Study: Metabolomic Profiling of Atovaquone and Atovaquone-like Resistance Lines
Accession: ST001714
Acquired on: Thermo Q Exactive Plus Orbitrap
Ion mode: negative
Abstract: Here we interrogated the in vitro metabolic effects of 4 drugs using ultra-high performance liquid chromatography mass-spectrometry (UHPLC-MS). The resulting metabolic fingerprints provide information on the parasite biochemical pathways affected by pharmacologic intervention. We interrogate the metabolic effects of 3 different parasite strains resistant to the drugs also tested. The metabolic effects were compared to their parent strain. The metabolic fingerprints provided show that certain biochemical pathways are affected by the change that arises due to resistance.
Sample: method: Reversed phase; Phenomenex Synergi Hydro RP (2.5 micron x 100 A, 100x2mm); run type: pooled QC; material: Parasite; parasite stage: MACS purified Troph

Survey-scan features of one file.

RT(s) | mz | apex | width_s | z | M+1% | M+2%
263 | 317.979 | 5.5e5 | 14 | - | - | -
263 | 133.027 | 2.5e5 | 7 | - | - | -
263 | 276.083 | 2.1e5 | 13 | 1 | 14 | -
263 | 136.037 | 3.1e5 | 12 | - | - | -
263 | 363.036 | 1.6e5 | 17 | - | - | -
263 | 447.079 | 1.5e5 | 11 | 1 | 12 | -
263 | 472.998 | 1.5e5 | 10 | 1 | 10 | -
263 | 100.934 | 1.2e5 | 54 | - | - | -
263 | 131.814 | 1.2e5 | 4 | 3 | 15 | -
264 | 265.067 | 6.8e5 | 9 | 1 | 9 | -
264 | 442.069 | 4.9e5 | 11 | 1 | 15 | -
264 | 230.007 | 2.9e5 | 15 | 1 | 7 | -
264 | 119.017 | 2.0e5 | 11 | - | - | -
264 | 92.047 | 1.5e5 | 11 | - | - | -
264 | 436.052 | 4.7e5 | 10 | 1 | 15 | -
264 | 270.078 | 1.5e5 | 10 | - | - | -
265 | 303.023 | 1.6e5 | 12 | - | - | -
265 | 441.062 | 1.5e5 | 10 | - | - | -
265 | 451.016 | 1.2e5 | 9 | 1 | 28 | -
266 | 132.014 | 2.2e5 | 8 | - | - | -
266 | 231.955 | 3.6e5 | 11 | 1 | 5 | 4
266 | 132.046 | 3.2e5 | 7 | - | - | -
266 | 160.935 | 3.0e5 | 20 | - | - | -
266 | 133.027 | 2.5e5 | 7 | - | - | -
266 | 132.015 | 2.3e5 | 7 | - | - | -
266 | 143.976 | 1.8e5 | 12 | - | - | -
266 | 303.015 | 1.6e5 | 17 | - | - | -
266 | 458.034 | 1.3e5 | 12 | 1 | 21 | -
266 | 322.989 | 1.3e5 | 12 | - | - | -
267 | 271.948 | 1.8e5 | 19 | - | - | -
267 | 132.019 | 1.6e5 | 4 | - | - | -
269 | 132.046 | 1.6e5 | 9 | - | - | -
269 | 100.934 | 1.1e5 | 16 | - | - | -
270 | 309.032 | 3.0e5 | 19 | - | - | -
272 | 393.109 | 4.2e5 | 12 | - | - | -
272 | 322.089 | 4.3e5 | 10 | - | - | -
274 | 344.071 | 4.2e5 | 9 | 1 | 11 | -
274 | 236.015 | 4.1e5 | 13 | - | - | -
274 | 154.014 | 1.6e5 | 10 | - | - | -
274 | 366.053 | 1.3e5 | 10 | - | - | -
275 | 312.001 | 1.6e5 | 14 | - | - | -
275 | 366.215 | 1.3e5 | 9 | 1 | 19 | -
275 | 287.028 | 9.8e4 | 11 | - | - | -
276 | 379.111 | 1.4e5 | 8 | 1 | 16 | -
276 | 127.051 | 1.3e5 | 11 | - | - | -
276 | 401.092 | 1.2e5 | 9 | 1 | 12 | -
278 | 287.020 | 1.7e5 | 11 | 1 | 9 | -
280 | 293.037 | 1.6e5 | 11 | - | - | -
286 | 148.061 | 2.8e5 | 202 | 1 | 6 | -
286 | 219.062 | 1.0e5 | 15 | - | - | -
287 | 96.970 | 7.2e5 | 38 | - | - | -
287 | 228.062 | 4.8e5 | 11 | 1 | 8 | -
287 | 211.010 | 4.6e5 | 205 | - | - | -
287 | 268.055 | 3.6e5 | 11 | 1 | 8 | -
287 | 141.092 | 3.2e5 | 214 | - | - | -
287 | 134.047 | 1.9e5 | 181 | - | - | -
287 | 181.010 | 1.4e5 | 82 | - | - | -
287 | 228.049 | 1.3e5 | 37 | - | - | -
296 | 303.095 | 9.9e4 | 13 | 1 | 13 | -
297 | 169.048 | 2.6e5 | 77 | - | - | -
297 | 384.098 | 2.0e5 | 9 | 1 | 15 | -
297 | 152.064 | 9.7e4 | 105 | - | - | -
298 | 89.024 | 2.1e5 | 38 | - | - | -
305 | 360.116 | 2.7e5 | 21 | - | - | -
305 | 201.052 | 1.1e5 | 11 | 1 | 9 | -
305 | 219.062 | 1.0e5 | 15 | 1 | 10 | -
306 | 203.972 | 1.3e5 | 131 | - | - | -
308 | 185.057 | 4.8e5 | 15 | 1 | 7 | -
308 | 204.071 | 1.0e5 | 15 | 1 | 18 | -
310 | 225.049 | 2.8e5 | 15 | 1 | 7 | -
315 | 231.098 | 2.3e5 | 13 | - | - | -
315 | 128.035 | 1.9e5 | 27 | 1 | 7 | -
315 | 255.060 | 4.7e5 | 12 | 1 | 8 | -
318 | 260.089 | 4.8e5 | 14 | - | - | -
321 | 198.041 | 1.8e5 | 9 | 1 | 9 | -
321 | 254.116 | 1.2e5 | 27 | - | - | -
329 | 207.967 | 4.7e5 | 144 | - | - | -
329 | 305.023 | 2.2e5 | 67 | - | - | -
329 | 381.009 | 1.4e5 | 68 | 1 | 12 | -
329 | 236.971 | 1.0e5 | 144 | - | - | -
329 | 223.020 | 7.1e5 | 73 | - | - | -
329 | 127.001 | 3.3e5 | 72 | - | - | -
331 | 299.006 | 6.8e5 | 70 | 1 | 9 | -
332 | 202.987 | 2.1e5 | 73 | - | - | -
332 | 245.034 | 1.1e5 | 73 | - | - | -
335 | 312.081 | 1.8e5 | 14 | - | - | -
337 | 251.071 | 1.8e5 | 11 | 1 | 10 | -
341 | 294.071 | 1.6e5 | 13 | - | - | -
343 | 505.161 | 3.4e5 | 17 | 1 | 20 | 3
344 | 273.092 | 1.2e5 | 12 | - | - | -
347 | 280.020 | 2.3e5 | 8 | 1 | 7 | -
348 | 323.015 | 4.4e5 | 8 | 1 | 9 | -
348 | 157.123 | 2.9e5 | 346 | - | - | -
348 | 438.236 | 1.6e5 | 34 | - | - | -
348 | 129.092 | 1.2e5 | 203 | - | - | -
349 | 428.073 | 1.4e5 | 7 | 1 | 19 | -
352 | 404.064 | 1.4e5 | 12 | - | - | -
352 | 262.048 | 1.9e5 | 10 | - | - | -
352 | 427.118 | 1.5e5 | 7 | 1 | 22 | -
352 | 337.025 | 1.3e5 | 10 | - | - | -
352 | 256.119 | 1.1e5 | 10 | 1 | 14 | -
352 | 338.033 | 1.0e5 | 10 | 1 | 21 | 32
353 | 322.061 | 6.4e5 | 11 | 1 | 14 | -
353 | 329.151 | 4.0e5 | 6 | 1 | 19 | -
353 | 328.078 | 3.2e5 | 12 | 1 | 14 | -
353 | 232.059 | 1.8e5 | 11 | 1 | 12 | -
354 | 147.045 | 5.2e5 | 9 | 1 | 11 | -
354 | 191.073 | 2.0e5 | 13 | - | - | -
354 | 284.030 | 1.6e5 | 10 | 1 | 12 | -
354 | 433.136 | 1.2e5 | 8 | 1 | 19 | -
354 | 165.069 | 1.0e5 | 10 | - | - | -
354 | 222.030 | 1.7e5 | 11 | 1 | 11 | 33
354 | 295.141 | 1.7e5 | 8 | 1 | 18 | -
355 | 652.179 | 1.7e5 | 8 | 1 | 25 | -
357 | 272.054 | 5.5e5 | 10 | 1 | 7 | -
359 | 274.104 | 4.6e5 | 12 | 1 | 11 | -
360 | 447.062 | 2.1e5 | 8 | 1 | 14 | 9
360 | 569.103 | 1.5e5 | 23 | 1 | 19 | -
360 | 487.100 | 1.3e5 | 21 | 1 | 19 | -
361 | 277.054 | 6.0e5 | 10 | 1 | 10 | -
361 | 307.984 | 1.9e5 | 9 | 1 | 8 | -
361 | 353.040 | 1.5e5 | 9 | 1 | 10 | -
361 | 359.057 | 9.9e4 | 8 | - | - | -
362 | 165.040 | 1.9e5 | 11 | - | - | -
362 | 119.035 | 1.1e5 | 3 | - | - | -
364 | 167.997 | 1.4e5 | 12 | - | - | -
366 | 105.019 | 2.4e5 | 9 | - | - | -
367 | 336.087 | 1.1e5 | 7 | 1 | 13 | -
369 | 487.252 | 1.4e5 | 8 | 1 | 20 | -
369 | 269.075 | 1.6e5 | 8 | 1 | 11 | -
373 | 349.077 | 3.4e5 | 7 | 1 | 12 | -
373 | 119.035 | 1.1e5 | 12 | - | - | -
377 | 119.035 | 9.9e4 | 3 | - | - | -
388 | 209.963 | 1.2e5 | 48 | - | - | -
389 | 241.012 | 1.7e5 | 8 | 1 | 8 | -
392 | 282.084 | 4.7e5 | 4 | 1 | 9 | -
392 | 174.113 | 1.3e5 | 54 | - | - | -
396 | 549.038 | 1.7e5 | 11 | - | - | -
396 | 563.023 | 1.0e5 | 11 | 1 | 16 | -
397 | 543.021 | 2.3e5 | 11 | 1 | 14 | -
398 | 464.026 | 1.5e5 | 8 | - | - | -
399 | 693.154 | 1.3e5 | 8 | 1 | 22 | -
401 | 115.076 | 1.1e5 | 377 | - | - | -
402 | 143.108 | 1.5e5 | 235 | - | - | -
404 | 236.106 | 1.1e5 | 5 | - | - | -
405 | 345.062 | 1.6e5 | 21 | - | - | -
406 | 218.006 | 2.9e5 | 144 | - | - | -
406 | 234.976 | 2.7e5 | 144 | - | - | -
407 | 220.996 | 9.6e4 | 55 | - | - | -
408 | 351.079 | 1.2e5 | 19 | 1 | 13 | -
409 | 219.077 | 1.6e5 | 6 | - | - | -
409 | 231.978 | 1.3e5 | 40 | - | - | -
409 | 251.974 | 1.3e5 | 50 | - | - | -
409 | 221.983 | 1.2e5 | 54 | - | - | -
409 | 171.103 | 1.1e5 | 159 | - | - | -
409 | 176.093 | 9.8e4 | 151 | - | - | -
411 | 158.118 | 5.7e5 | 41 | - | - | -
411 | 291.989 | 5.5e5 | 141 | - | - | -
411 | 263.994 | 4.4e5 | 145 | 1 | 8 | -
411 | 201.025 | 1.7e5 | 48 | - | - | -
411 | 384.112 | 1.1e5 | 5 | - | - | -
411 | 235.072 | 9.8e4 | 5 | - | - | -
412 | 465.117 | 6.1e5 | 4 | 1 | 13 | 3
412 | 134.045 | 1.4e5 | 4 | - | - | -
412 | 285.255 | 1.2e5 | 12 | 1 | 14 | -
412 | 631.215 | 1.1e5 | 5 | 1 | 30 | -
414 | 190.037 | 1.4e5 | 20 | - | - | -
415 | 481.091 | 3.2e5 | 6 | 1 | 13 | 4
416 | 264.160 | 1.7e5 | 13 | 1 | 14 | -
416 | 260.976 | 2.1e5 | 6 | - | - | -
416 | 171.139 | 1.6e5 | 235 | - | - | -
416 | 202.145 | 1.0e5 | 13 | - | - | -
417 | 367.052 | 3.6e5 | 5 | 1 | 9 | -
417 | 281.124 | 3.0e5 | 7 | 1 | 12 | -
417 | 298.931 | 1.3e5 | 4 | - | - | -
417 | 254.959 | 6.9e5 | 7 | 1 | 4 | -
417 | 465.029 | 2.2e5 | 5 | - | - | -
417 | 128.035 | 1.8e5 | 33 | - | - | -
417 | 159.939 | 1.8e5 | 13 | - | - | -
417 | 336.887 | 1.8e5 | 4 | - | - | -
417 | 329.075 | 1.0e5 | 5 | - | - | -
418 | 160.935 | 7.1e5 | 11 | - | - | -
418 | 292.915 | 3.5e5 | 3 | - | - | -
418 | 198.918 | 2.5e5 | 6 | - | - | -
418 | 96.960 | 1.6e5 | 2 | - | - | -
418 | 563.006 | 1.5e5 | 5 | - | - | -
418 | 149.045 | 1.3e5 | 61 | - | - | -
418 | 434.864 | 1.2e5 | 4 | - | - | -
419 | 221.093 | 1.6e5 | 5 | - | - | -
419 | 117.036 | 1.6e5 | 5 | - | - | -
419 | 119.032 | 1.3e5 | 6 | - | - | -
419 | 532.841 | 1.3e5 | 5 | - | - | -
419 | 190.965 | 1.1e5 | 5 | - | - | -
419 | 162.931 | 1.0e5 | 6 | - | - | -
419 | 660.983 | 1.0e5 | 5 | - | - | -
420 | 130.944 | 5.0e5 | 28 | - | - | -
420 | 115.921 | 4.6e5 | 27 | - | - | -
420 | 269.923 | 3.5e5 | 8 | - | - | -
420 | 191.073 | 2.9e5 | 8 | 1 | 9 | -
420 | 330.870 | 2.6e5 | 6 | - | - | -
